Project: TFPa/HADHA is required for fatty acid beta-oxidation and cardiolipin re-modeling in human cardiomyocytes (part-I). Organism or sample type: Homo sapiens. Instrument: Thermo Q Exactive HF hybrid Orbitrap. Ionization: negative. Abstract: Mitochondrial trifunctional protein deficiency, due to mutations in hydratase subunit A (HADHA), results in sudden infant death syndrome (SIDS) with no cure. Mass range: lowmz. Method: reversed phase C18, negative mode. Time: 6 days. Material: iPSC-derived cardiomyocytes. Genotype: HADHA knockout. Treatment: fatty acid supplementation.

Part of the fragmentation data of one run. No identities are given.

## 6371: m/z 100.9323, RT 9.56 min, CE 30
MAJOR, above 30% of base peak at m/z 100.932.
MINOR, below 5% at m/z 83.930.

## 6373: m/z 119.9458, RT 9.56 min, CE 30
MAJOR, above 30% of base peak at m/z 73.397,77.535,89.628,113.863.

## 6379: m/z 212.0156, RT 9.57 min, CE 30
MAJOR, above 30% of base peak at m/z 92.049,146.097,148.112.
MODERATE, 5-30% at m/z 134.027,136.043,141.000,156.011.

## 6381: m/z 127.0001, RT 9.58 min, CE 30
MAJOR, above 30% of base peak at m/z 81.941,88.638,105.276.

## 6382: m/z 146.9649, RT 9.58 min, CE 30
MAJOR, above 30% of base peak at m/z 81.460.

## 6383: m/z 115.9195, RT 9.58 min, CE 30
MAJOR, above 30% of base peak at m/z 89.013,99.925,115.920.

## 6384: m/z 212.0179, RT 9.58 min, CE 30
MAJOR, above 30% of base peak at m/z 92.049,141.000,146.096,148.112.
MODERATE, 5-30% at m/z 136.043,156.012,212.015.

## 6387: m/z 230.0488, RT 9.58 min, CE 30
MAJOR, above 30% of base peak at m/z 213.976.
MODERATE, 5-30% at m/z 75.469,80.119,80.258,94.766,133.282,184.042,217.650.

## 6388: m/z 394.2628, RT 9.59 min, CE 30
MAJOR, above 30% of base peak at m/z 218.060,218.083,326.189,334.266.

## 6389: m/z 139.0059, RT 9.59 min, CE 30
MAJOR, above 30% of base peak at m/z 96.959,139.006.
MINOR, below 5% at m/z 87.755,88.696,93.577,111.518,117.232.

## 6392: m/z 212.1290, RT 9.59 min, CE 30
MAJOR, above 30% of base peak at m/z 92.049,141.001,146.097,148.112.
MODERATE, 5-30% at m/z 134.027,136.043,156.012.

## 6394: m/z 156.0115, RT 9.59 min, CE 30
MAJOR, above 30% of base peak at m/z 92.049,156.011.
MINOR, below 5% at m/z 79.980,86.887,91.895,110.944,129.045.

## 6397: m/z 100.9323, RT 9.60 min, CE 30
MAJOR, above 30% of base peak at m/z 100.932.
MINOR, below 5% at m/z 88.943.

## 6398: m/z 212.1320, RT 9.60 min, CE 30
MAJOR, above 30% of base peak at m/z 146.096,148.112.
MODERATE, 5-30% at m/z 92.049,134.027,136.043,141.000,156.012.

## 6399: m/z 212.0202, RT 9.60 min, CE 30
MAJOR, above 30% of base peak at m/z 141.000,146.097,148.112.
MODERATE, 5-30% at m/z 92.049,134.027,136.043,156.012.

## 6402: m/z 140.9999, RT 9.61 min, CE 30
MAJOR, above 30% of base peak at m/z 71.890,75.932,75.958,80.102,82.903,82.999,86.888,99.125,105.957,112.021,112.144,124.965,127.009.

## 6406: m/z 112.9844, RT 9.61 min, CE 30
MAJOR, above 30% of base peak at m/z 72.745,84.990,91.084.

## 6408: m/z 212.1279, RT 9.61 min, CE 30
MAJOR, above 30% of base peak at m/z 141.000,146.096,148.112.
MODERATE, 5-30% at m/z 92.049,134.027,136.043,156.011.

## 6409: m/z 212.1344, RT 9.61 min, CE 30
MAJOR, above 30% of base peak at m/z 146.097,148.112.
MODERATE, 5-30% at m/z 92.049,136.043,141.000,156.012.

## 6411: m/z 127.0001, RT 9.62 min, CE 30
MAJOR, above 30% of base peak at m/z 83.613,100.338,106.670,107.747.

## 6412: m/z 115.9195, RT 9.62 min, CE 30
MAJOR, above 30% of base peak at m/z 89.013,115.920.
MODERATE, 5-30% at m/z 99.925,112.132.

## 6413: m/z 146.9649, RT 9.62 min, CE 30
MAJOR, above 30% of base peak at m/z 92.095,94.717.

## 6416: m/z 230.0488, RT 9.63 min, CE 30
MAJOR, above 30% of base peak at m/z 96.980,184.042,203.973,228.200.

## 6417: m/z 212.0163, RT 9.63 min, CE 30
MAJOR, above 30% of base peak at m/z 92.049,141.000,146.096,148.112.
MODERATE, 5-30% at m/z 136.043,156.012.

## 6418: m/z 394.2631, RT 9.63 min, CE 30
MAJOR, above 30% of base peak at m/z 131.028,212.971,218.061,218.083,326.186.

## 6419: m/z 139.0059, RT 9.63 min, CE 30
MAJOR, above 30% of base peak at m/z 96.959,139.006.
MINOR, below 5% at m/z 73.541,74.779,104.774,128.009.

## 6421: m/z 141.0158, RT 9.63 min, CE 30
MAJOR, above 30% of base peak at m/z 74.202,112.711,115.848.

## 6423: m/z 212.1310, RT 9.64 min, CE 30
MAJOR, above 30% of base peak at m/z 141.000,146.096,148.112.
MODERATE, 5-30% at m/z 92.049,134.027,136.043,156.012.

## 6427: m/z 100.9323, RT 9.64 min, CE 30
MAJOR, above 30% of base peak at m/z 99.925,100.932.
MINOR, below 5% at m/z 100.912.

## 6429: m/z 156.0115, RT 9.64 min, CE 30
MAJOR, above 30% of base peak at m/z 92.049,156.011.
MINOR, below 5% at m/z 88.002,89.908,129.045.
